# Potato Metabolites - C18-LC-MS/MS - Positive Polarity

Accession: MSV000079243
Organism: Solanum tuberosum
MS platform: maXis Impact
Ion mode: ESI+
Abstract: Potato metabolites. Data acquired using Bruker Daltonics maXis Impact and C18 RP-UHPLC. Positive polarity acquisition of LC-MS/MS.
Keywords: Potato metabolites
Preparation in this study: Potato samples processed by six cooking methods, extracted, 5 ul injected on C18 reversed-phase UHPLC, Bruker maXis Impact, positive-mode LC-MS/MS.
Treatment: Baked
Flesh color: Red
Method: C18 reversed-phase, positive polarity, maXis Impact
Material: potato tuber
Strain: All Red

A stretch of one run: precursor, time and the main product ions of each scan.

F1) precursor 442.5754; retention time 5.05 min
<p m="433.0999" h="40"/>, <p m="273.0579" h="45"/>, <p m="272.0555" h="202"/>, <p m="271.0524" h="999"/>, <p m="237.1166" h="39"/>, <p m="229.0853" h="30"/>, <p m="216.1291" h="32"/>, <p m="147.0404" h="357"/>, <p m="136.0724" h="182"/>, <p m="129.0980" h="254"/>, <p m="120.0788" h="120"/>, <p m="119.0461" h="60"/>, <p m="115.0871" h="31"/>, <p m="86.0951" h="44"/>

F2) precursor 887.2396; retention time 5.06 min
<p m="887.2375" h="111"/>, <p m="727.1932" h="20"/>, <p m="726.1911" h="69"/>, <p m="725.1880" h="230"/>, <p m="434.1038" h="46"/>, <p m="433.1009" h="204"/>, <p m="273.0578" h="31"/>, <p m="272.0562" h="300"/>, <p m="271.0545" h="999"/>

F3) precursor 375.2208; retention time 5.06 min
<p m="292.1559" h="134"/>, <p m="273.1150" h="218"/>, <p m="217.1311" h="124"/>, <p m="186.1176" h="310"/>, <p m="169.0923" h="161"/>, <p m="152.0667" h="226"/>, <p m="146.0552" h="272"/>, <p m="141.0992" h="254"/>, <p m="136.0715" h="664"/>, <p m="132.0980" h="124"/>, <p m="129.0984" h="999"/>, <p m="127.0823" h="212"/>, <p m="86.0948" h="120"/>, <p m="84.0802" h="190"/>

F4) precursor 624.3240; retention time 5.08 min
<p m="622.0118" h="999"/>, <p m="557.9980" h="71"/>, <p m="540.9975" h="24"/>, <p m="539.9905" h="125"/>, <p m="477.9753" h="46"/>, <p m="475.9781" h="35"/>, <p m="455.9755" h="26"/>, <p m="413.9647" h="30"/>, <p m="393.9576" h="36"/>, <p m="271.0511" h="32"/>, <p m="215.0957" h="42"/>, <p m="187.1022" h="25"/>, <p m="136.0718" h="101"/>, <p m="129.0997" h="50"/>

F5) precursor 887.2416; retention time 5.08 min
<p m="887.2394" h="116"/>, <p m="727.1937" h="23"/>, <p m="726.1917" h="90"/>, <p m="725.1899" h="231"/>, <p m="434.1045" h="42"/>, <p m="433.1018" h="222"/>, <p m="273.0581" h="32"/>, <p m="272.0568" h="317"/>, <p m="271.0550" h="999"/>

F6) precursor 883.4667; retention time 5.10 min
<p m="883.4636" h="41"/>, <p m="725.1888" h="140"/>, <p m="433.1021" h="103"/>, <p m="272.0561" h="34"/>, <p m="271.0537" h="999"/>

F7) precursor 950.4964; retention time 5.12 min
<p m="950.5031" h="186"/>, <p m="947.2742" h="95"/>, <p m="917.2598" h="146"/>, <p m="786.2262" h="107"/>, <p m="785.2231" h="147"/>, <p m="755.2089" h="182"/>, <p m="583.2968" h="90"/>, <p m="463.1194" h="147"/>, <p m="433.1074" h="100"/>, <p m="302.0703" h="257"/>, <p m="301.0670" h="999"/>, <p m="272.0597" h="87"/>, <p m="271.0576" h="513"/>, <p m="177.0519" h="167"/>

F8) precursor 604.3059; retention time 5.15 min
<p m="215.1393" h="304"/>, <p m="211.1441" h="262"/>, <p m="201.1208" h="277"/>, <p m="199.1091" h="370"/>, <p m="187.1096" h="340"/>, <p m="185.1281" h="320"/>, <p m="169.0977" h="289"/>, <p m="159.0889" h="291"/>, <p m="157.1329" h="258"/>, <p m="136.0758" h="813"/>, <p m="129.1034" h="999"/>, <p m="120.0803" h="517"/>, <p m="110.0731" h="317"/>, <p m="84.0821" h="257"/>

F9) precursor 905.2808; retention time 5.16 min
<p m="725.2133" h="66"/>, <p m="433.1159" h="94"/>, <p m="313.0735" h="61"/>, <p m="294.1073" h="104"/>, <p m="293.1045" h="587"/>, <p m="290.0762" h="146"/>, <p m="289.0734" h="999"/>, <p m="272.0659" h="89"/>, <p m="271.0624" h="496"/>, <p m="213.0926" h="59"/>, <p m="169.0510" h="41"/>, <p m="148.0490" h="71"/>, <p m="147.0457" h="824"/>, <p m="121.0300" h="448"/>

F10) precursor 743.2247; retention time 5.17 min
<p m="740.4407" h="85"/>, <p m="294.1067" h="109"/>, <p m="293.1032" h="554"/>, <p m="290.0747" h="100"/>, <p m="289.0732" h="463"/>, <p m="272.0667" h="168"/>, <p m="271.0625" h="881"/>, <p m="201.1225" h="133"/>, <p m="183.1508" h="101"/>, <p m="147.0456" h="999"/>, <p m="136.0758" h="97"/>, <p m="129.1035" h="166"/>, <p m="121.0294" h="553"/>, <p m="120.0831" h="86"/>

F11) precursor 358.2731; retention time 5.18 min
<p m="341.1791" h="174"/>, <p m="260.1979" h="207"/>, <p m="245.1893" h="263"/>, <p m="227.1821" h="304"/>, <p m="207.0634" h="289"/>, <p m="200.1392" h="192"/>, <p m="199.1801" h="999"/>, <p m="175.0386" h="266"/>, <p m="132.1051" h="243"/>, <p m="129.1046" h="207"/>, <p m="124.0379" h="156"/>, <p m="120.0844" h="199"/>, <p m="87.1021" h="243"/>, <p m="86.0993" h="904"/>

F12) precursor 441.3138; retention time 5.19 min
<p m="326.2468" h="21"/>, <p m="230.1598" h="25"/>, <p m="229.1578" h="245"/>, <p m="214.1655" h="58"/>, <p m="213.1628" h="511"/>, <p m="186.1705" h="109"/>, <p m="185.1677" h="999"/>, <p m="116.0731" h="334"/>, <p m="86.0993" h="139"/>

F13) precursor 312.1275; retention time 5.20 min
<p m="178.0615" h="79"/>, <p m="177.0573" h="721"/>, <p m="163.0417" h="26"/>, <p m="162.0499" h="26"/>, <p m="149.0621" h="195"/>, <p m="146.0331" h="106"/>, <p m="145.0308" h="999"/>, <p m="134.0385" h="34"/>, <p m="121.0345" h="21"/>, <p m="118.0375" h="21"/>, <p m="117.0353" h="342"/>, <p m="106.0427" h="70"/>, <p m="101.0651" h="21"/>, <p m="89.0397" h="80"/>

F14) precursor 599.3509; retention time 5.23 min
<p m="585.3019" h="80"/>, <p m="572.3020" h="76"/>, <p m="469.2053" h="79"/>, <p m="412.2950" h="85"/>, <p m="287.0996" h="106"/>, <p m="201.1253" h="137"/>, <p m="188.1112" h="121"/>, <p m="187.1090" h="999"/>, <p m="174.1313" h="77"/>, <p m="173.1297" h="607"/>, <p m="159.0893" h="86"/>, <p m="136.0768" h="113"/>, <p m="129.1038" h="190"/>, <p m="120.0835" h="121"/>

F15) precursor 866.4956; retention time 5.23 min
<p m="866.4952" h="999"/>, <p m="864.4776" h="9"/>, <p m="863.9849" h="11"/>, <p m="323.1173" h="12"/>, <p m="289.0726" h="12"/>, <p m="271.0604" h="17"/>, <p m="201.1242" h="9"/>, <p m="187.0911" h="8"/>, <p m="177.0565" h="13"/>, <p m="173.1296" h="10"/>, <p m="147.1109" h="9"/>, <p m="147.0440" h="10"/>, <p m="129.1046" h="26"/>, <p m="120.0856" h="11"/>

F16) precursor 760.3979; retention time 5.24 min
<p m="760.3945" h="274"/>, <p m="754.7265" h="155"/>, <p m="754.3940" h="165"/>, <p m="754.0604" h="119"/>, <p m="679.4157" h="124"/>, <p m="279.0935" h="114"/>, <p m="244.0918" h="103"/>, <p m="229.1172" h="285"/>, <p m="202.1246" h="154"/>, <p m="201.1224" h="999"/>, <p m="183.1118" h="309"/>, <p m="156.1013" h="103"/>, <p m="136.0753" h="985"/>, <p m="129.1020" h="105"/>

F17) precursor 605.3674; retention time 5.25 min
<p m="503.2907" h="247"/>, <p m="470.3036" h="264"/>, <p m="340.1963" h="241"/>, <p m="325.1857" h="197"/>, <p m="271.1389" h="348"/>, <p m="227.1753" h="268"/>, <p m="227.1094" h="247"/>, <p m="211.1433" h="582"/>, <p m="199.1808" h="195"/>, <p m="183.1470" h="999"/>, <p m="157.0950" h="264"/>, <p m="136.0762" h="208"/>, <p m="129.1014" h="924"/>, <p m="86.0982" h="277"/>

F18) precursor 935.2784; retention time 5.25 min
<p m="755.2281" h="124"/>, <p m="324.1128" h="136"/>, <p m="323.1102" h="703"/>, <p m="305.0983" h="274"/>, <p m="293.1013" h="178"/>, <p m="290.0716" h="116"/>, <p m="289.0687" h="691"/>, <p m="287.0526" h="174"/>, <p m="271.0580" h="527"/>, <p m="178.0568" h="105"/>, <p m="177.0537" h="999"/>, <p m="147.0425" h="173"/>, <p m="145.0271" h="119"/>, <p m="121.0278" h="327"/>

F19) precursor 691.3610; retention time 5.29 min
<p m="542.2568" h="286"/>, <p m="461.1996" h="291"/>, <p m="443.1899" h="567"/>, <p m="425.1790" h="368"/>, <p m="360.1517" h="271"/>, <p m="342.1408" h="204"/>, <p m="314.1493" h="196"/>, <p m="261.0867" h="999"/>, <p m="233.0924" h="809"/>, <p m="201.1200" h="826"/>, <p m="185.0902" h="275"/>, <p m="183.1101" h="250"/>, <p m="173.1258" h="620"/>, <p m="167.0794" h="203"/>

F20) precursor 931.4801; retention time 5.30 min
<p m="931.4792" h="999"/>, <p m="822.4185" h="102"/>, <p m="616.3207" h="351"/>, <p m="485.2251" h="116"/>, <p m="380.1888" h="126"/>, <p m="370.2075" h="104"/>, <p m="299.1338" h="149"/>, <p m="281.1167" h="121"/>, <p m="245.1229" h="222"/>, <p m="223.1077" h="112"/>, <p m="219.1343" h="148"/>, <p m="212.1024" h="174"/>, <p m="136.0746" h="139"/>, <p m="120.0806" h="252"/>

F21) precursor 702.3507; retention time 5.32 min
<p m="588.3188" h="208"/>, <p m="587.8149" h="283"/>, <p m="502.2888" h="168"/>, <p m="327.1660" h="174"/>, <p m="327.1239" h="274"/>, <p m="326.1642" h="999"/>, <p m="246.1402" h="185"/>, <p m="230.0725" h="668"/>, <p m="211.1396" h="219"/>, <p m="185.0517" h="189"/>, <p m="183.1461" h="585"/>, <p m="147.0738" h="355"/>, <p m="130.0479" h="213"/>, <p m="129.0999" h="401"/>

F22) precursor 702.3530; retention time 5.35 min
<p m="327.1235" h="299"/>, <p m="326.1659" h="806"/>, <p m="276.1664" h="287"/>, <p m="230.0727" h="754"/>, <p m="211.1399" h="248"/>, <p m="187.1471" h="221"/>, <p m="185.0515" h="225"/>, <p m="183.1470" h="399"/>, <p m="169.0948" h="196"/>, <p m="147.0739" h="231"/>, <p m="136.0749" h="222"/>, <p m="130.0497" h="244"/>, <p m="129.0996" h="999"/>, <p m="120.0784" h="295"/>

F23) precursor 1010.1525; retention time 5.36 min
<p m="1010.1439" h="999"/>, <p m="1007.3762" h="241"/>, <p m="991.8887" h="243"/>, <p m="959.6367" h="298"/>, <p m="324.1237" h="398"/>, <p m="271.0555" h="386"/>, <p m="233.1264" h="343"/>, <p m="211.1382" h="231"/>, <p m="209.1002" h="586"/>, <p m="204.0818" h="320"/>, <p m="159.0888" h="284"/>, <p m="147.0429" h="277"/>, <p m="120.0786" h="370"/>, <p m="110.0711" h="797"/>

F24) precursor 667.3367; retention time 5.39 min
<p m="570.9621" h="113"/>, <p m="541.1077" h="121"/>, <p m="271.0566" h="300"/>, <p m="264.1385" h="189"/>, <p m="263.1371" h="999"/>, <p m="227.1036" h="122"/>, <p m="201.1200" h="128"/>, <p m="200.1341" h="177"/>, <p m="199.1071" h="168"/>, <p m="147.0738" h="169"/>, <p m="147.0435" h="368"/>, <p m="136.0751" h="104"/>, <p m="129.1015" h="383"/>, <p m="120.0798" h="166"/>

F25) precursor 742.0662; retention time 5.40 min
<p m="742.0643" h="193"/>, <p m="473.2876" h="270"/>, <p m="472.2851" h="999"/>, <p m="472.2017" h="88"/>, <p m="454.1888" h="92"/>, <p m="425.2368" h="121"/>, <p m="371.1541" h="96"/>, <p m="300.1170" h="186"/>, <p m="254.1588" h="80"/>, <p m="197.1265" h="137"/>, <p m="185.0920" h="80"/>, <p m="183.1477" h="87"/>, <p m="169.1322" h="117"/>, <p m="129.1017" h="79"/>

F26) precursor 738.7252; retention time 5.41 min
<p m="704.3690" h="89"/>, <p m="704.0371" h="76"/>, <p m="473.2883" h="259"/>, <p m="472.2847" h="999"/>, <p m="454.1895" h="92"/>, <p m="425.2368" h="160"/>, <p m="371.1517" h="120"/>, <p m="300.1176" h="166"/>, <p m="274.1020" h="74"/>, <p m="254.1599" h="114"/>, <p m="197.1276" h="100"/>, <p m="183.1476" h="110"/>, <p m="169.1326" h="112"/>, <p m="129.1016" h="160"/>

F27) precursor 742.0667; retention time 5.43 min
<p m="742.0662" h="194"/>, <p m="473.2888" h="289"/>, <p m="472.2846" h="999"/>, <p m="472.1977" h="126"/>, <p m="425.2381" h="176"/>, <p m="371.1535" h="136"/>, <p m="298.1776" h="136"/>, <p m="244.1263" h="96"/>, <p m="211.1431" h="92"/>, <p m="199.1046" h="116"/>, <p m="183.1470" h="111"/>, <p m="171.1106" h="97"/>, <p m="169.1321" h="119"/>, <p m="129.1009" h="143"/>

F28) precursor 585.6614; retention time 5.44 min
<p m="330.1634" h="294"/>, <p m="217.0824" h="346"/>, <p m="212.1009" h="300"/>, <p m="205.0978" h="373"/>, <p m="201.1223" h="317"/>, <p m="199.1060" h="365"/>, <p m="192.1005" h="306"/>, <p m="189.0859" h="541"/>, <p m="185.1646" h="367"/>, <p m="171.0748" h="487"/>, <p m="136.0735" h="629"/>, <p m="129.1017" h="999"/>, <p m="120.0797" h="440"/>, <p m="86.0970" h="311"/>

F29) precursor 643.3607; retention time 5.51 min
<p m="326.1676" h="340"/>, <p m="316.1505" h="232"/>, <p m="298.2073" h="423"/>, <p m="276.1673" h="309"/>, <p m="201.1207" h="318"/>, <p m="185.1643" h="243"/>, <p m="185.1257" h="629"/>, <p m="157.1304" h="538"/>, <p m="147.0738" h="362"/>, <p m="136.0746" h="259"/>, <p m="129.1006" h="999"/>, <p m="120.0794" h="292"/>, <p m="86.0975" h="421"/>, <p m="84.0825" h="237"/>

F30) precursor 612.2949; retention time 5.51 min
<p m="373.1707" h="88"/>, <p m="359.1165" h="78"/>, <p m="329.1407" h="129"/>, <p m="264.1378" h="166"/>, <p m="263.1350" h="999"/>, <p m="263.1014" h="66"/>, <p m="244.1286" h="116"/>, <p m="230.0738" h="108"/>, <p m="217.1305" h="79"/>, <p m="214.1167" h="95"/>, <p m="186.1229" h="78"/>, <p m="166.0828" h="69"/>, <p m="129.1008" h="210"/>, <p m="120.0805" h="117"/>
